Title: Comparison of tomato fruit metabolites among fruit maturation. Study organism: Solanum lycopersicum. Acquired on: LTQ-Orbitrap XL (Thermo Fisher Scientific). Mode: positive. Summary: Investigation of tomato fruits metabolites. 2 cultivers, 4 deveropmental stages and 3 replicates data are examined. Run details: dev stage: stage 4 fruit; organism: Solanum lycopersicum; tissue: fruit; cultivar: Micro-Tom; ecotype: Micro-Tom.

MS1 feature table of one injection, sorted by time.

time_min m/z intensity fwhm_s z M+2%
0.72 198.854 1.9e5 10 - -
0.72 140.962 1.7e5 6 - -
0.72 311.972 1.5e5 5 - -
0.72 129.979 1.5e5 3 - -
0.72 223.984 1.4e5 3 - -
0.72 187.081 1.3e5 6 - -
0.72 117.997 1.3e5 5 - -
0.72 283.026 1.3e5 5 - -
0.72 191.023 1.1e5 5 - -
0.72 174.025 1.1e5 6 - -
0.72 189.744 1.0e5 12 - -
0.72 189.751 1.0e5 12 - -
0.72 189.748 1.0e5 7 - -
0.72 181.988 1.0e5 5 - -
0.72 189.759 9.8e4 12 - -
0.72 213.018 9.7e4 5 - -
0.72 148.976 8.3e4 5 - -
0.72 189.723 8.2e4 26 - -
0.72 160.993 8.1e4 6 - -
0.72 122.532 8.0e4 5 - -
0.72 680.030 8.0e4 5 - -
0.72 192.062 7.9e4 6 - -
0.72 185.023 7.7e4 5 - -
0.72 562.336 7.5e4 5 - -
0.72 189.764 7.2e4 9 - -
0.72 346.955 6.9e4 6 - -
0.72 189.768 6.8e4 7 - -
0.72 327.326 6.5e4 6 - -
0.72 189.719 6.5e4 30 - -
0.72 189.715 6.2e4 6 - -
0.72 149.953 5.8e4 5 - -
0.72 189.708 5.8e4 7 - -
0.72 189.771 5.7e4 6 - -
0.72 189.704 5.1e4 7 - -
0.72 260.010 5.0e4 5 - -
0.72 189.775 4.4e4 10 - -
0.72 795.412 4.3e4 6 - -
0.72 189.700 3.8e4 10 - -
0.74 359.903 1.8e5 5 - -
0.74 327.338 1.7e5 7 - -
0.74 577.915 1.2e5 9 - -
0.74 189.741 1.1e5 12 3 -
0.74 189.737 9.9e4 30 3 -
0.74 189.725 9.9e4 9 - -
0.74 189.730 9.4e4 30 - -
0.74 577.875 9.0e4 20 - -
0.74 189.721 8.9e4 14 - -
0.74 189.733 8.8e4 28 - -
0.74 189.756 8.7e4 25 - -
0.74 472.244 7.8e4 7 - -
0.74 189.716 7.7e4 31 - -
0.74 577.773 7.6e4 10 - -
0.74 189.761 7.6e4 10 - -
0.74 577.984 7.5e4 7 - -
0.74 411.203 7.4e4 5 - -
0.74 189.713 7.0e4 14 - -
0.74 577.888 6.6e4 11 - -
0.74 189.710 5.7e4 10 - -
0.74 577.855 5.1e4 6 - -
0.74 577.840 4.6e4 12 - -
0.74 198.773 4.6e4 7 - -
0.76 112.087 1.5e5 6 - -
0.76 203.223 1.2e5 9 - -
0.76 577.820 8.3e4 12 - -
0.76 198.857 7.2e4 11 - -
0.78 336.949 2.8e5 4 - -
0.78 234.181 1.9e5 8 - -
0.78 143.050 1.4e5 7 - -
0.78 429.240 9.8e4 8 - -
0.78 164.074 8.8e4 10 - -
0.81 273.136 2.9e5 8 - -
0.81 122.537 1.2e5 8 - -
0.81 194.032 1.1e5 5 - -
0.83 147.076 3.3e5 6 - -
0.83 249.045 2.3e5 8 - -
0.83 167.022 2.0e5 5 - -
0.83 266.160 1.6e5 5 - -
0.83 171.017 9.9e4 5 - -
0.85 265.112 3.7e5 5 - -
0.85 279.048 2.8e5 19 - -
0.85 399.090 2.4e5 5 - -
0.85 383.103 1.9e5 5 - -
0.85 465.041 1.5e5 5 - -
0.85 233.006 1.0e5 6 - -
0.85 200.044 9.5e4 6 - -
0.85 293.027 9.3e4 4 - -
0.85 246.181 8.7e4 6 - -
0.85 322.150 8.4e4 11 - -
0.85 123.594 7.5e4 6 - -
0.87 273.082 3.6e5 5 - -
0.87 399.144 3.5e5 5 - -
0.87 201.016 3.3e5 6 - -
0.87 179.128 1.6e5 6 - -
0.87 546.597 1.6e5 7 - -
0.87 251.035 1.2e5 8 - -
0.87 631.148 9.4e4 16 - -
0.87 247.021 6.5e4 5 - -
0.87 492.550 5.5e4 7 - -
0.87 284.135 4.8e4 6 - -
0.87 382.090 4.7e4 11 - -
0.87 148.057 4.5e4 7 - -
0.89 191.103 2.9e5 6 - -
0.89 432.171 2.9e5 7 - -
0.89 258.109 2.8e5 6 - -
0.89 266.123 2.4e5 6 - -
0.89 157.061 2.4e5 3 - -
0.89 293.063 2.3e5 5 - -
0.89 525.166 2.3e5 6 - -
0.89 307.043 2.0e5 14 - -
0.89 323.074 1.7e5 6 - -
0.89 464.143 1.3e5 5 - -
0.89 818.277 1.1e5 5 - -
0.89 707.221 1.1e5 5 - -
0.89 129.066 1.1e5 6 - -
0.89 448.166 1.0e5 14 - -
0.89 270.118 8.8e4 6 - -
0.89 252.108 6.1e4 8 - -
0.91 284.080 3.4e5 8 - -
0.91 260.053 3.3e5 6 - -
0.91 362.085 2.7e5 5 - -
0.91 114.091 1.9e5 5 - -
0.91 337.090 1.8e5 9 - -
0.91 113.054 1.6e5 5 - -
0.91 146.081 1.6e5 10 - -
0.91 371.113 1.4e5 5 - -
0.91 328.125 1.4e5 6 - -
0.91 255.098 1.2e5 5 - -
0.91 144.066 1.1e5 8 - -
0.91 231.025 1.0e5 7 - -
0.91 314.108 9.7e4 15 - -
0.91 577.708 8.3e4 10 - -
0.91 195.087 8.2e4 3 - -
0.91 475.177 7.9e4 13 - -
0.91 254.069 6.7e4 11 - -
0.91 577.674 5.7e4 8 - -
0.93 650.208 3.5e5 5 1 -
0.93 136.076 3.4e5 7 - -
0.93 192.033 3.4e5 5 - -
0.93 170.081 2.9e5 5 - -
0.93 377.048 2.8e5 9 - -
0.93 310.113 2.8e5 6 - -
0.93 180.033 2.7e5 7 - -
0.93 189.123 2.5e5 5 - -
0.93 206.102 2.4e5 5 - -
0.93 188.092 2.3e5 6 - -
0.93 222.097 2.3e5 8 - -
0.93 223.118 2.2e5 13 - -
0.93 174.076 2.2e5 7 - -
0.93 109.032 2.1e5 9 - -
0.93 324.059 2.1e5 10 - -
0.93 101.060 1.9e5 5 - -
0.93 218.102 1.9e5 5 - -
0.93 174.113 1.8e5 5 - -
0.93 164.038 1.8e5 3 - -
0.93 109.028 1.7e5 23 - -
0.93 695.134 1.6e5 3 - -
0.93 309.088 1.6e5 3 - -
0.93 198.854 1.5e5 8 - -
0.93 362.056 1.3e5 12 - -
0.93 513.122 1.3e5 6 - -
0.93 123.055 1.3e5 14 - -
0.93 162.022 1.3e5 5 - -
0.93 146.027 1.2e5 3 - -
0.93 666.176 1.2e5 9 - -
0.93 128.071 1.1e5 10 - -
0.93 158.081 1.1e5 9 - -
0.93 305.027 1.0e5 10 - -
0.93 703.170 1.0e5 14 - -
0.93 233.059 1.0e5 5 - -
0.93 176.038 8.8e4 8 - -
0.93 271.081 8.1e4 14 - -
0.93 266.069 7.9e4 7 - -
0.93 248.059 7.7e4 6 - -
0.93 277.032 7.6e4 9 - -
0.93 168.066 6.7e4 9 - -
0.93 885.249 6.6e4 9 - -
0.93 482.107 6.5e4 10 - -
0.93 189.754 6.5e4 32 - -
0.93 664.117 6.2e4 8 - -
0.93 193.071 6.2e4 14 - -
0.93 406.111 6.1e4 12 - -
0.93 324.049 5.6e4 13 - -
0.93 511.106 4.9e4 16 - -
0.93 411.090 4.8e4 7 - -
0.93 238.038 4.5e4 6 - -
0.93 198.845 4.3e4 11 - -
0.94 393.043 3.4e5 6 - -
0.94 363.069 3.0e5 6 - -
0.94 133.032 2.2e5 8 - -
0.94 381.090 2.1e5 12 - -
0.94 245.077 1.9e5 5 - -
0.94 238.092 1.7e5 6 - -
0.94 706.181 1.5e5 8 - -
0.94 342.140 1.5e5 6 - -
0.94 305.063 1.0e5 9 - -
0.94 354.122 9.6e4 5 - -
0.94 705.115 8.6e4 13 - -
0.94 181.071 8.5e4 19 - -
0.94 705.185 7.2e4 9 - -
0.94 473.105 7.0e4 9 - -
